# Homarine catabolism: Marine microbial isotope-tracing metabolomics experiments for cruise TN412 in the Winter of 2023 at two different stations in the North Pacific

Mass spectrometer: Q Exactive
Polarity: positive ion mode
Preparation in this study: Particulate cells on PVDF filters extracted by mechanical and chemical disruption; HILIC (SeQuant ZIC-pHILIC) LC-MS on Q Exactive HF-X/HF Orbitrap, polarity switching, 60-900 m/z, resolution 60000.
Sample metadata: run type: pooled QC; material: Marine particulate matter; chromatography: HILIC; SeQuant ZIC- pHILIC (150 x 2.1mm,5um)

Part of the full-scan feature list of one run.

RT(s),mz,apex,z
1471,667.793,5.1e5,-
1471,560.358,4.6e5,-
1471,320.905,4.3e5,-
1471,740.784,4.3e5,-
1471,696.853,3.5e5,-
1471,238.067,2.5e5,-
1472,274.910,5.9e7,1
1472,380.875,1.7e7,-
1472,446.846,1.2e7,-
1472,486.865,9.0e6,-
1472,530.829,3.1e6,1
1472,358.892,2.2e6,-
1472,528.856,2.0e6,-
1472,539.847,1.5e6,-
1472,634.820,8.8e5,-
1472,843.305,7.8e5,-
1472,237.075,5.8e5,-
1472,824.765,4.4e5,-
1472,258.054,3.5e5,-
1472,509.349,3.0e5,-
1472,750.304,2.8e5,-
1472,540.349,2.5e5,-
1473,791.794,1.2e6,-
1473,60.045,9.4e5,-
1473,622.358,6.8e5,-
1473,645.811,6.4e5,-
1473,528.888,4.3e5,-
1473,571.349,3.7e5,-
1473,865.287,3.3e5,2
1474,675.341,9.0e5,-
1476,455.865,1.2e6,-
1476,360.878,9.5e5,-
1476,518.367,3.1e5,-
1476,538.376,2.6e5,-
1477,371.882,3.3e5,-
1479,358.880,3.5e5,-
1480,85.077,5.5e5,-
1482,292.908,6.6e5,1
1482,226.937,5.6e5,1
1482,202.922,3.4e5,-
1485,186.944,8.0e5,1
1485,123.041,5.8e5,-
1485,120.973,4.2e5,1
1491,122.007,3.8e5,-
1491,250.988,3.6e5,-
1493,85.077,4.2e5,1
1493,75.056,3.1e5,-
1493,250.892,5.8e5,-
1494,123.041,1.1e6,-
1494,100.025,4.5e5,1
1494,184.920,3.8e5,-
1494,290.884,3.2e5,-
1494,82.014,2.9e5,1
1495,144.928,4.0e6,1
1495,212.095,1.2e6,-
1495,141.051,3.1e5,1
1496,97.992,3.2e5,-
